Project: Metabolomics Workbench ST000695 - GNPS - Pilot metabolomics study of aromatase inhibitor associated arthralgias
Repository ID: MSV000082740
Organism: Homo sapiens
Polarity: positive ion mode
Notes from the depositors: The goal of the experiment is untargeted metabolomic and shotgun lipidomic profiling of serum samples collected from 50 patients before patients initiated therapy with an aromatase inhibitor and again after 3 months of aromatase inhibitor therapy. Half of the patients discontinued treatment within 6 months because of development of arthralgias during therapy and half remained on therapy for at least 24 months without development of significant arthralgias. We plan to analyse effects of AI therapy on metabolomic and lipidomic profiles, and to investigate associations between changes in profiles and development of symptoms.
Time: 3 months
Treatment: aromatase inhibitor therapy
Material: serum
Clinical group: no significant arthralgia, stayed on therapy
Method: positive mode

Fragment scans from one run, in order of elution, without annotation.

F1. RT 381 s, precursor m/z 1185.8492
[184.0733, 191]; [758.5687, 283]; [759.5588, 55]; [759.5912, 108]; [780.5381, 162]; [781.5562, 75]; [782.5714, 1000]; [783.5660, 339]; [783.6049, 63]; [784.5626, 45]; [804.5330, 37]; [804.5489, 92]; [805.5615, 145]; [806.5670, 301]; [807.5696, 213]; [808.6002, 79]; [832.5914, 105]; [1185.8597, 106]

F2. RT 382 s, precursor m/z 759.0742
[86.0986, 34]; [125.0010, 70]; [184.0741, 1000]; [185.0769, 106]; [756.1317, 31]

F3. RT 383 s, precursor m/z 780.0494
[184.0742, 506]; [185.0763, 61]; [597.4865, 65]; [721.4812, 84]; [758.5698, 714]; [759.5729, 1000]; [760.5719, 455]

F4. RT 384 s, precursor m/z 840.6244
[184.0745, 126]; [782.5703, 1000]; [840.6188, 167]

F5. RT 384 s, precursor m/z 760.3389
[124.9999, 37]; [184.0734, 1000]; [185.0766, 410]; [186.0779, 160]; [758.1255, 72]

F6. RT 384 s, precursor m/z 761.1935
[184.0738, 1000]; [185.0765, 310]; [186.0778, 167]

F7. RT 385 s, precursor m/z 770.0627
[184.0730, 349]; [575.4988, 36]; [576.5175, 53]; [579.5333, 103]; [580.5375, 409]; [581.5332, 54]; [581.5540, 42]; [597.4824, 155]; [598.4903, 76]; [721.4787, 134]; [722.4835, 125]; [758.5681, 1000]; [759.5708, 809]; [760.5624, 45]; [761.5695, 60]; [770.0549, 223]

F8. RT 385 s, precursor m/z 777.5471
[184.0748, 46]; [478.3291, 62]; [490.2987, 15]; [502.3296, 127]; [503.3324, 24]; [509.3138, 10]; [521.2972, 10]; [575.5005, 43]; [637.4305, 29]; [649.4219, 41]; [664.2507, 27]; [737.4340, 29]; [737.4740, 12]; [758.5692, 156]; [759.5798, 44]; [760.5820, 16]; [772.5304, 9]; [777.5435, 1000]

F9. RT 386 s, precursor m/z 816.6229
[184.0738, 133]; [758.5689, 1000]; [816.6223, 139]

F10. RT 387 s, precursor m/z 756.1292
[125.0007, 44]; [184.0728, 1000]; [185.0786, 73]; [697.4511, 63]

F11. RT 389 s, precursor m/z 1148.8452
[184.0734, 95]; [721.4734, 32]; [746.5680, 58]; [758.5687, 1000]; [759.5733, 330]; [760.5756, 63]; [780.5500, 525]; [781.5555, 314]; [782.5660, 195]; [784.5806, 33]; [785.5930, 36]; [806.5629, 34]; [1148.8370, 299]

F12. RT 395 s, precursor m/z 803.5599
[184.0724, 73]; [478.3306, 45]; [502.3274, 35]; [504.3454, 32]; [528.3433, 57]; [601.5206, 34]; [650.4263, 12]; [662.4298, 19]; [663.4269, 13]; [675.4382, 27]; [758.5698, 64]; [763.4620, 46]; [782.5617, 34]; [784.5833, 174]; [785.5839, 28]; [786.5832, 16]; [798.5300, 12]; [803.5595, 1000]

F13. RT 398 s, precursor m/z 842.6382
[184.0737, 108]; [784.5842, 1000]; [842.6389, 142]

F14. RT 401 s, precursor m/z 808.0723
[184.0735, 1000]; [624.5031, 44]; [748.4930, 59]; [784.5822, 38]; [785.5916, 36]; [806.5667, 35]; [808.0702, 43]

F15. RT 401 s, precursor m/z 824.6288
[184.0732, 125]; [766.5734, 1000]; [824.6190, 221]

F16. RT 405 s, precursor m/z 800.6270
[184.0735, 161]; [742.5732, 1000]

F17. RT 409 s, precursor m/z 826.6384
[184.0738, 127]; [768.5911, 1000]; [826.6443, 166]

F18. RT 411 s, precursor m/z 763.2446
[184.0743, 1000]; [185.0770, 320]; [186.0786, 189]

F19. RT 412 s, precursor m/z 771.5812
[184.0745, 1000]; [185.0782, 132]; [577.5197, 34]; [599.5043, 115]; [723.4899, 110]; [760.5850, 791]; [761.5981, 92]; [763.5895, 35]

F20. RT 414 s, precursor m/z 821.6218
[184.0746, 151]; [185.0773, 21]; [762.5143, 12]; [762.5904, 31]; [763.5970, 199]; [786.6105, 15]; [808.5776, 11]; [821.6252, 1000]

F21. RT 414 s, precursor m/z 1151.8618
[184.0729, 133]; [185.0778, 35]; [599.4906, 110]; [723.4789, 50]; [757.5953, 43]; [758.5938, 56]; [759.6020, 56]; [760.5833, 1000]; [761.5874, 674]; [762.5848, 43]; [782.5710, 928]; [783.5730, 423]; [784.5756, 73]; [792.5640, 42]; [810.6487, 45]; [816.6011, 43]; [834.5951, 63]; [1151.8563, 562]

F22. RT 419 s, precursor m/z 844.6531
[184.0741, 109]; [786.6017, 1000]; [844.6536, 151]

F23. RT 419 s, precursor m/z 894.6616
[184.0731, 106]; [786.6039, 63]; [836.6166, 1000]; [894.6716, 197]

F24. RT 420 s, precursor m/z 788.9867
[124.9999, 34]; [184.0732, 1000]; [185.0762, 347]; [186.0771, 132]; [786.0757, 42]

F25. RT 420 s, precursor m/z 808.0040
[184.0732, 444]; [185.0777, 38]; [749.5132, 43]; [786.5994, 844]; [787.6031, 1000]; [788.6053, 236]

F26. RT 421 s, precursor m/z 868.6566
[184.0737, 104]; [810.6008, 1000]; [868.6518, 168]

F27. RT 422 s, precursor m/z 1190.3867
[184.0734, 72]; [625.5156, 36]; [749.5041, 60]; [774.6005, 42]; [784.5871, 37]; [786.6003, 897]; [787.6033, 177]; [808.5802, 1000]; [809.5809, 126]; [810.5961, 117]; [811.6086, 34]; [1190.3832, 327]

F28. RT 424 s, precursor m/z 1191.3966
[184.0734, 63]; [786.5974, 1000]; [787.5981, 275]; [788.6026, 43]; [808.5797, 166]; [809.5827, 166]; [810.5949, 470]; [811.5992, 71]; [1191.3840, 149]

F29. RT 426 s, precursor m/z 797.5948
[184.0733, 753]; [185.0761, 50]; [625.5172, 112]; [749.5079, 146]; [786.5994, 1000]; [787.6079, 76]; [788.6040, 37]; [789.6077, 32]

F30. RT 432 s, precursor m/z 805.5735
[59.0630, 43]; [184.0735, 95]; [195.0356, 156]; [196.0397, 20]; [253.0896, 525]; [254.0928, 127]; [502.3282, 39]; [506.3645, 42]; [611.5915, 59]; [622.4938, 27]; [663.4377, 20]; [746.5103, 40]; [746.6039, 48]; [747.6073, 453]; [760.5884, 27]; [786.5991, 73]; [787.6155, 26]; [805.5753, 1000]

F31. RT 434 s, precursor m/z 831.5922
[184.0725, 85]; [345.2161, 14]; [506.3607, 53]; [528.3412, 88]; [629.5615, 14]; [689.4594, 20]; [772.5029, 19]; [773.5993, 71]; [773.6299, 15]; [786.5881, 62]; [786.6185, 101]; [787.6138, 19]; [791.4896, 53]; [808.6045, 13]; [810.6003, 16]; [812.6168, 167]; [814.5832, 13]; [831.5875, 1000]

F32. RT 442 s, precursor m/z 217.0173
[55.0583, 7]; [59.0624, 7]; [83.0487, 58]; [85.0674, 9]; [98.9764, 51]; [101.0646, 14]; [111.0442, 41]; [113.0585, 20]; [115.9626, 10]; [116.9465, 10]; [133.9794, 38]; [155.0730, 169]; [157.0158, 17]; [173.0820, 132]; [175.9863, 54]; [175.9999, 12]; [193.9995, 19]; [217.0205, 1000]

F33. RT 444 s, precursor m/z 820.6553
[184.0737, 252]; [762.5989, 1000]

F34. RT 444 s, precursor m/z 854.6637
[184.0735, 103]; [219.1765, 37]; [796.6200, 1000]; [854.6746, 156]

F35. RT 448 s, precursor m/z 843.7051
[184.0733, 135]; [785.6486, 1000]; [843.7001, 129]

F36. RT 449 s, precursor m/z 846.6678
[184.0733, 107]; [788.6143, 1000]; [846.6638, 189]

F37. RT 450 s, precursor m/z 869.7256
[184.0730, 191]; [811.5976, 118]; [811.6650, 1000]; [869.7167, 126]

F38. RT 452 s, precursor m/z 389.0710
[116.9684, 255]; [134.9795, 38]; [195.0364, 1000]; [371.0546, 198]

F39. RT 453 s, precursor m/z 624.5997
[59.0624, 74]; [59.0694, 15]; [606.5851, 24]; [624.6031, 1000]

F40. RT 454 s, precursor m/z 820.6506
[184.0734, 198]; [761.5435, 34]; [762.5959, 1000]

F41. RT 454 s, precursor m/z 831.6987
[184.0738, 273]; [773.6489, 438]; [831.6913, 1000]

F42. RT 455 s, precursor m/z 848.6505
[184.0737, 139]; [185.0754, 6]; [789.6175, 33]; [790.6193, 188]; [848.6534, 1000]

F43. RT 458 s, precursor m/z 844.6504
[184.0734, 106]; [785.5405, 65]; [786.5949, 1000]

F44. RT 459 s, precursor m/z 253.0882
[59.0631, 468]; [116.9687, 651]; [134.9790, 54]; [195.0363, 1000]; [253.0901, 123]

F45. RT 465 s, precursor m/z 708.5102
[439.2035, 39]; [495.2640, 198]; [551.3282, 214]; [607.3889, 345]; [651.2051, 54]; [663.4502, 713]; [667.2368, 246]; [708.5025, 1000]

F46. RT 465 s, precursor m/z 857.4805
[116.9674, 37]; [184.0719, 37]; [195.0359, 485]; [799.6625, 249]; [799.6924, 71]; [857.4802, 1000]

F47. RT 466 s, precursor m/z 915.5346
[59.0625, 37]; [195.0361, 113]; [253.0908, 253]; [721.5048, 1000]; [857.4559, 64]; [857.4850, 44]; [915.5417, 142]

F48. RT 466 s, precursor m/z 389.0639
[116.9680, 256]; [134.9786, 36]; [195.0361, 1000]; [371.0527, 210]; [389.0661, 61]

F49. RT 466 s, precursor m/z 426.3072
[59.0517, 60]; [59.0609, 140]; [101.0602, 469]; [149.0272, 95]; [159.0679, 148]; [162.9478, 365]; [180.9639, 140]; [217.1421, 77]; [222.0180, 39]; [264.2652, 169]; [288.9289, 199]; [409.2400, 105]; [409.2767, 1000]; [409.3053, 263]; [409.3685, 105]

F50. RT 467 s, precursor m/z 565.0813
[195.0356, 227]; [268.9470, 38]; [282.2827, 48]; [310.3133, 33]; [310.9962, 63]; [329.0072, 127]; [371.0516, 1000]; [565.0822, 141]

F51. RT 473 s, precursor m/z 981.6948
[184.0736, 142]; [787.6678, 1000]; [981.6986, 226]

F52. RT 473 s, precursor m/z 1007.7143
[184.0729, 127]; [813.6825, 1000]; [1007.7106, 186]

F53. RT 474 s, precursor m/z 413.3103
[146.8733, 36]; [148.8869, 106]; [162.9452, 90]; [232.9829, 797]; [250.9934, 205]; [264.2670, 48]; [293.0045, 1000]; [309.0050, 62]; [311.0160, 194]; [353.0650, 68]; [396.2678, 31]; [404.3043, 206]; [413.3124, 836]

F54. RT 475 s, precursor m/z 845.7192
[184.0735, 165]; [787.5984, 48]; [787.6680, 1000]; [845.7202, 169]

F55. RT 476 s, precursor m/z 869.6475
[184.0747, 35]; [626.5841, 54]; [750.5737, 150]; [809.6499, 1000]; [811.6035, 360]; [817.6324, 36]

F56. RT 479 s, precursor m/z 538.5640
[59.0629, 290]; [195.0361, 129]; [241.2363, 66]; [281.0511, 52]; [282.0465, 41]; [282.2823, 72]; [283.0476, 64]; [283.2656, 64]; [455.3068, 42]; [477.3020, 36]; [480.2635, 36]; [480.4293, 65]; [485.2834, 47]; [503.5104, 59]; [521.4321, 75]; [521.4952, 263]; [521.5325, 68]; [538.5703, 1000]

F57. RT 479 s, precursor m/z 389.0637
[116.9679, 261]; [134.9791, 30]; [195.0360, 1000]; [371.0549, 211]; [389.0673, 61]

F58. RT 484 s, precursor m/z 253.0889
[59.0632, 485]; [116.9684, 709]; [134.9788, 49]; [195.0363, 1000]; [253.0897, 124]

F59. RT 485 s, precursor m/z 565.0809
[195.0356, 218]; [310.9988, 50]; [329.0074, 146]; [371.0544, 1000]; [565.0831, 56]

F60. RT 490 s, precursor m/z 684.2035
[73.0515, 17]; [147.0641, 13]; [207.0349, 29]; [209.0182, 17]; [221.0885, 77]; [267.0004, 29]; [281.0495, 32]; [341.0192, 184]; [355.0689, 159]; [359.0392, 20]; [359.0632, 11]; [371.1033, 14]; [400.9809, 22]; [429.0891, 287]; [475.0037, 16]; [489.0495, 21]; [684.2047, 1000]

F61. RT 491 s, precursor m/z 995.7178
[184.0734, 119]; [801.6823, 1000]; [823.6684, 45]; [995.7156, 239]

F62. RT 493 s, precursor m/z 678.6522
[59.0634, 121]; [130.1230, 13]; [262.2587, 23]; [265.2466, 10]; [280.2646, 67]; [291.2269, 10]; [294.2780, 24]; [379.2819, 63]; [381.3010, 58]; [580.5505, 68]; [601.5298, 29]; [602.6152, 23]; [643.4396, 51]; [643.5327, 10]; [660.6342, 51]; [661.4676, 21]; [661.4946, 18]; [678.6491, 1000]

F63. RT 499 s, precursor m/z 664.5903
[264.2716, 117]; [337.2729, 36]; [339.2896, 191]; [341.3023, 116]; [363.2918, 115]; [365.3077, 117]; [367.3166, 84]; [439.1997, 38]; [496.2671, 46]; [552.3276, 78]; [608.3978, 106]; [628.5983, 94]; [628.6332, 51]; [629.5479, 1000]; [646.6130, 412]; [647.4084, 61]; [647.5472, 383]; [664.5820, 833]

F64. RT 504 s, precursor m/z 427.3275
[59.0664, 19]; [100.1110, 11]; [101.0650, 35]; [102.0615, 33]; [116.9706, 23]; [118.9210, 18]; [162.9457, 79]; [195.0390, 76]; [195.2110, 30]; [232.9909, 75]; [264.2683, 34]; [286.7049, 28]; [410.2692, 94]; [418.3231, 172]; [427.3277, 1000]

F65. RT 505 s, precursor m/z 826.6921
[184.0735, 373]; [654.6118, 179]; [778.6075, 328]; [779.6130, 40]; [815.6976, 1000]; [816.7021, 68]

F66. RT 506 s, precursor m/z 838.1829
[654.6167, 701]; [655.6182, 268]; [778.6083, 1000]; [779.6123, 711]; [838.1877, 154]

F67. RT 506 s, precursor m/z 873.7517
[184.0734, 161]; [815.6985, 1000]; [873.7553, 122]

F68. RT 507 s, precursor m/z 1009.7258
[184.0724, 134]; [815.7012, 1000]; [1009.7274, 249]

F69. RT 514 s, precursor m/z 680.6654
[59.0630, 123]; [264.2674, 11]; [381.2996, 14]; [439.2030, 19]; [495.2635, 62]; [551.3265, 86]; [604.5993, 39]; [607.3887, 115]; [662.6458, 13]; [663.4513, 339]; [680.6642, 1000]

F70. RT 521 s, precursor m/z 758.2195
[147.0661, 21]; [184.0724, 133]; [207.0332, 13]; [221.0847, 33]; [281.0517, 137]; [295.0991, 11]; [299.0581, 17]; [326.9701, 25]; [341.0182, 83]; [355.0698, 61]; [359.0257, 14]; [415.0362, 59]; [429.0871, 85]; [502.3452, 11]; [503.1077, 143]; [755.7603, 14]; [756.1396, 8]; [758.2204, 1000]

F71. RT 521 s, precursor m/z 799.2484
[59.0630, 60]; [184.0741, 81]; [217.0173, 601]; [393.0378, 36]; [411.0473, 1000]; [587.0505, 93]; [605.0762, 329]; [781.0939, 34]; [799.2417, 490]

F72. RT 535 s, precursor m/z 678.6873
[59.0628, 78]; [264.2813, 62]; [265.2698, 44]; [292.2989, 66]; [311.3108, 68]; [580.5257, 250]; [598.4869, 56]; [620.6315, 76]; [625.4391, 173]; [643.4289, 58]; [643.5598, 83]; [643.6346, 58]; [660.4453, 99]; [660.6566, 128]; [660.6837, 74]; [661.4503, 178]; [661.6754, 123]; [678.6812, 1000]

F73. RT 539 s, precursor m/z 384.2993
[59.0516, 113]; [81.0711, 35]; [117.0918, 70]; [157.0982, 32]; [175.1319, 138]; [190.1655, 41]; [195.0319, 31]; [237.0829, 32]; [288.9257, 37]; [309.2052, 133]; [349.0291, 41]; [366.2202, 33]; [366.3223, 48]; [367.2084, 30]; [367.2688, 1000]; [367.3500, 32]; [384.2987, 334]

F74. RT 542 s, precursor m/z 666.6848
[59.0637, 68]; [264.2664, 32]; [278.2807, 103]; [279.2872, 120]; [280.2914, 61]; [311.2935, 72]; [369.3524, 202]; [621.3127, 61]; [630.6456, 87]; [631.4244, 55]; [631.4992, 36]; [631.5353, 29]; [631.5591, 34]; [647.4625, 124]; [648.6509, 790]; [649.4243, 41]; [649.5401, 86]; [666.6765, 1000]
